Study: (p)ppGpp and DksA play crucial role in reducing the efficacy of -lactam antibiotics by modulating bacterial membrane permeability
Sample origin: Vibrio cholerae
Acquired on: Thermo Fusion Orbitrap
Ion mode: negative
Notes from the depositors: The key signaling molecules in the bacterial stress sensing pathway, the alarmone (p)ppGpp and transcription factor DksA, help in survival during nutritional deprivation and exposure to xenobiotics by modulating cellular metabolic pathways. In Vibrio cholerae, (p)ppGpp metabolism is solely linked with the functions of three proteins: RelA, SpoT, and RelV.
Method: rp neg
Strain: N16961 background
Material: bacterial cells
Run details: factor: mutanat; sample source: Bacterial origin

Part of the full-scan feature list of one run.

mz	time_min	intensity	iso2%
370.995	2.38	8.6e3	-
238.025	2.38	7.7e3	-
218.067	2.38	7.0e3	-
533.174	2.38	5.6e3	-
88.012	2.38	4.9e3	-
246.965	2.38	3.9e3	-
263.856	2.38	3.7e3	-
164.035	2.38	3.2e3	-
324.989	2.41	1.2e4	-
325.997	2.41	5.4e3	-
523.960	2.41	3.2e3	-
228.963	2.41	2.6e3	-
455.972	2.44	2.5e4	-
405.901	2.44	2.1e4	-
341.039	2.44	1.6e4	-
437.967	2.44	1.6e4	-
244.060	2.44	1.3e4	-
316.042	2.44	1.1e4	-
344.988	2.44	7.1e3	-
385.990	2.44	6.7e3	-
347.027	2.44	6.3e3	-
114.990	2.44	6.1e3	-
152.035	2.44	5.8e3	-
390.993	2.44	5.3e3	-
181.947	2.44	4.8e3	-
91.234	2.44	4.6e3	-
192.959	2.44	3.7e3	-
360.998	2.47	1.7e4	-
200.056	2.47	1.5e4	-
404.975	2.47	1.3e4	-
383.990	2.47	1.1e4	-
110.025	2.47	1.1e4	-
327.024	2.47	1.0e4	-
396.028	2.47	9.6e3	-
301.021	2.47	9.5e3	-
333.032	2.47	8.8e3	-
472.963	2.47	7.3e3	-
385.999	2.47	5.1e3	-
409.014	2.47	4.5e3	-
377.956	2.50	2.4e4	-
359.031	2.50	1.9e4	-
319.078	2.50	1.6e4	-
328.040	2.50	1.4e4	-
341.030	2.50	1.2e4	-
477.954	2.50	9.3e3	-
307.055	2.50	9.2e3	-
290.065	2.50	9.1e3	-
333.094	2.50	8.7e3	-
407.898	2.50	8.0e3	-
379.953	2.50	7.3e3	-
140.035	2.50	7.0e3	-
410.975	2.50	6.7e3	-
196.944	2.50	5.7e3	-
191.931	2.50	5.2e3	-
412.975	2.50	5.1e3	-
371.921	2.50	4.9e3	-
244.986	2.50	4.3e3	-
394.946	2.50	4.3e3	-
155.010	2.50	3.9e3	-
608.031	2.50	3.8e3	-
447.025	2.50	3.8e3	-
334.880	2.50	3.3e3	-
467.926	2.50	3.0e3	-
369.924	2.53	2.6e4	-
403.904	2.53	2.1e4	-
342.987	2.53	1.6e4	-
369.009	2.53	9.3e3	-
427.938	2.53	5.5e3	-
545.942	2.53	5.4e3	-
377.844	2.53	5.0e3	-
91.055	2.53	2.5e3	-
245.069	2.56	7.0e3	-
257.919	2.56	3.7e3	-
402.995	2.56	2.7e3	-
91.014	2.59	1.5e4	-
90.994	2.59	1.4e4	-
336.060	2.59	1.0e4	-
190.018	2.59	8.5e3	-
171.030	2.59	7.9e3	-
112.023	2.59	4.1e3	-
329.839	2.59	3.8e3	-
511.792	2.59	2.8e3	-
163.913	2.59	2.6e3	-
453.067	2.59	2.2e3	-
127.040	2.62	1.6e4	-
173.926	2.62	1.2e4	-
143.935	2.62	1.1e4	-
220.147	2.62	9.7e3	-
123.009	2.62	7.8e3	-
180.053	2.62	7.6e3	-
203.844	2.62	4.7e3	-
343.867	2.62	4.3e3	-
384.862	2.62	3.9e3	-
443.831	2.62	3.8e3	-
213.873	2.65	5.6e3	-
179.842	2.65	3.4e3	-
213.113	2.65	2.4e3	-
210.950	2.68	8.8e3	-
153.868	2.68	3.6e3	-
209.004	2.68	3.4e3	-
296.948	2.68	3.3e3	-
162.940	2.68	3.0e3	-
275.010	2.71	3.3e4	-
228.960	2.71	2.1e4	-
150.983	2.71	1.7e4	-
276.018	2.71	1.6e4	-
321.015	2.71	1.4e4	-
217.119	2.71	9.6e3	-
342.997	2.71	8.1e3	-
179.981	2.71	6.3e3	-
324.992	2.71	5.4e3	-
292.000	2.71	5.2e3	-
183.913	2.71	4.6e3	-
165.894	2.71	4.3e3	-
182.955	2.71	3.8e3	-
393.850	2.71	3.5e3	-
156.895	2.71	3.4e3	-
389.003	2.74	1.1e4	-
76.012	2.74	6.8e3	-
278.018	2.74	6.6e3	-
91.235	2.74	6.0e3	-
456.991	2.74	5.9e3	-
90.773	2.74	5.4e3	-
172.830	2.74	4.3e3	-
197.852	2.74	4.1e3	-
141.056	2.74	3.8e3	-
206.922	2.74	3.7e3	-
346.006	2.74	3.2e3	-
158.046	2.74	2.5e3	-
159.986	2.77	3.6e3	-
128.878	2.77	3.3e3	-
292.870	2.77	3.2e3	-
437.831	2.77	3.1e3	-
111.009	2.77	2.9e3	-
226.900	2.77	2.8e3	-
107.994	2.77	2.7e3	-
297.086	2.79	4.5e3	-
174.887	2.79	4.3e3	-
158.847	2.79	3.8e3	-
155.071	2.79	3.7e3	-
363.893	2.79	3.7e3	-
313.938	2.79	3.2e3	-
106.944	2.79	3.1e3	-
112.999	2.82	1.8e4	-
90.993	2.82	1.6e4	-
200.056	2.82	1.5e4	-
307.896	2.82	5.2e3	-
182.900	2.82	4.1e3	-
231.135	2.82	3.8e3	-
161.876	2.82	3.8e3	-
232.945	2.82	3.4e3	-
177.845	2.82	3.4e3	-
174.023	2.85	2.9e4	-
242.011	2.85	2.3e4	-
163.929	2.85	6.8e3	-
130.033	2.85	5.9e3	-
263.956	2.85	4.3e3	-
536.823	2.85	4.1e3	-
309.998	2.85	4.0e3	-
266.851	2.85	3.3e3	-
228.963	2.85	3.3e3	-
91.014	2.88	1.6e4	-
164.947	2.88	9.3e3	-
259.001	2.88	7.1e3	-
279.060	2.88	6.5e3	-
154.928	2.88	4.0e3	-
155.035	2.88	3.9e3	-
318.946	2.88	3.4e3	-
141.019	2.88	3.2e3	-
322.887	2.88	2.7e3	-
208.937	2.91	4.6e3	-
190.888	2.91	3.8e3	-
316.875	2.91	3.7e3	-
305.861	2.91	2.7e3	-
112.004	2.91	2.7e3	-
224.921	2.94	2.1e4	-
145.051	2.94	2.1e4	-
311.086	2.94	4.2e3	-
235.961	2.94	3.0e3	-
377.006	2.94	2.8e3	-
134.047	2.97	2.7e4	-
289.104	2.97	2.2e4	-
118.992	2.97	8.4e3	-
284.838	2.97	4.2e3	-
188.861	2.97	4.0e3	-
309.880	2.97	3.9e3	-
263.856	2.97	3.5e3	-
162.982	3.00	1.8e4	-
263.890	3.00	1.4e4	-
235.945	3.00	1.0e4	-
217.884	3.00	9.3e3	-
167.837	3.00	7.0e3	-
396.891	3.00	5.9e3	-
201.802	3.00	5.2e3	-
357.873	3.00	4.1e3	-
191.931	3.00	3.9e3	-
426.022	3.00	3.7e3	-
181.072	3.00	3.2e3	-
72.993	3.03	2.0e4	-
252.997	3.03	2.0e4	-
